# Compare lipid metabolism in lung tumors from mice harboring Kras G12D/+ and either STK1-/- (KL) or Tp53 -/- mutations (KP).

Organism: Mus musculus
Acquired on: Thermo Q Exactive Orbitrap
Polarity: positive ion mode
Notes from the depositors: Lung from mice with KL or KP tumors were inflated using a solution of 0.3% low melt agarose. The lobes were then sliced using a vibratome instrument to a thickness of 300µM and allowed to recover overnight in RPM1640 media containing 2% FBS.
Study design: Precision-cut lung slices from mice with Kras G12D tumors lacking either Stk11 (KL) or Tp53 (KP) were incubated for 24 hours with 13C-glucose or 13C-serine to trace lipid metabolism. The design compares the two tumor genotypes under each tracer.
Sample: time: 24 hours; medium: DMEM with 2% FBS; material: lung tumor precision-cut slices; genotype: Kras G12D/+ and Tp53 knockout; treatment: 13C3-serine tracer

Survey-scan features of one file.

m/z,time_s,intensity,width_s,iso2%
997.804,771,5.3e5,5,-
1584.233,771,2.5e6,5,53
574.555,771,2.4e6,7,-
613.555,771,1.8e6,7,-
1476.135,771,1.0e6,3,-
1526.146,771,8.9e5,4,-
606.530,771,5.0e5,6,-
592.566,772,2.2e6,7,-
1573.262,772,1.9e6,8,48
1522.176,772,1.3e6,15,-
1545.156,772,8.2e5,3,-
771.628,772,8.0e5,8,-
1592.196,772,6.0e5,5,-
1597.318,772,5.8e5,4,-
1110.787,772,4.6e5,5,-
1626.242,772,3.4e6,5,50
1566.238,772,2.0e6,7,-
1542.144,772,1.7e6,4,93
767.615,772,1.4e6,10,-
1550.150,772,9.4e5,6,-
1611.252,772,8.0e5,5,-
1583.283,772,6.5e5,4,-
1514.113,772,6.0e5,5,-
759.653,772,5.5e5,6,-
607.557,772,5.5e5,5,-
575.559,773,9.6e5,5,-
1541.234,773,5.6e5,3,-
790.654,773,3.6e6,6,30
805.680,773,1.9e6,6,-
1584.191,773,1.5e6,4,73
758.606,773,1.4e6,11,-
655.566,773,9.6e5,7,-
1622.330,774,5.5e6,5,62
810.673,774,3.4e6,6,-
1565.233,774,1.8e6,7,-
1649.295,774,1.7e6,5,75
646.613,774,1.0e6,5,-
1545.233,774,6.1e5,7,-
768.617,774,5.4e5,6,-
1557.232,774,4.8e6,6,58
766.610,774,3.2e6,7,-
849.625,774,1.5e6,8,-
709.559,774,1.4e6,10,-
818.566,774,1.2e6,7,-
860.613,774,1.1e6,20,-
628.602,774,1.1e6,6,-
1564.224,774,9.9e5,10,-
1357.914,774,5.4e5,5,-
802.677,775,1.9e6,6,-
1607.244,775,1.2e6,5,71
806.683,775,7.6e5,7,-
946.719,776,1.5e6,6,-
1625.294,776,7.4e5,8,-
1356.910,776,5.7e5,6,-
708.556,777,2.6e6,13,-
889.699,777,1.6e6,8,-
1136.803,777,9.3e5,5,51
1603.243,777,7.3e5,13,-
577.519,777,5.9e5,10,-
603.535,777,5.2e5,3,-
767.577,777,2.2e6,6,-
587.534,777,6.8e5,5,-
775.545,777,4.5e5,6,-
1339.883,778,3.5e6,8,32
622.540,778,7.9e5,7,-
863.825,778,5.7e5,15,-
862.632,778,2.7e6,7,-
589.480,778,2.2e6,5,-
666.639,778,1.9e6,6,-
805.595,778,1.2e6,5,-
844.024,778,7.2e5,5,-
955.727,778,6.9e5,5,-
770.651,778,6.8e5,9,-
854.680,778,5.1e5,5,-
760.621,779,2.4e6,7,-
567.498,779,2.3e6,7,-
826.632,779,1.4e6,7,-
820.584,779,1.0e6,7,-
1626.296,779,7.8e5,8,-
790.575,779,7.7e5,6,-
1022.808,779,5.9e5,13,-
743.578,779,5.5e5,13,-
839.554,779,5.3e5,21,-
874.644,779,5.2e5,18,-
612.592,779,1.0e6,7,-
512.197,779,9.1e5,9,-
850.675,779,8.0e5,4,-
810.656,779,5.6e5,9,-
618.582,780,4.4e6,6,-
600.571,780,3.6e6,6,12
520.472,780,1.1e6,5,-
917.053,780,8.2e5,5,-
853.676,780,8.1e5,7,-
954.724,780,7.9e5,7,-
862.821,780,7.4e5,16,-
590.484,780,6.2e5,7,-
756.702,780,6.1e5,10,-
840.575,780,5.7e5,25,-
945.774,780,4.5e5,16,-
696.614,780,3.3e6,6,15
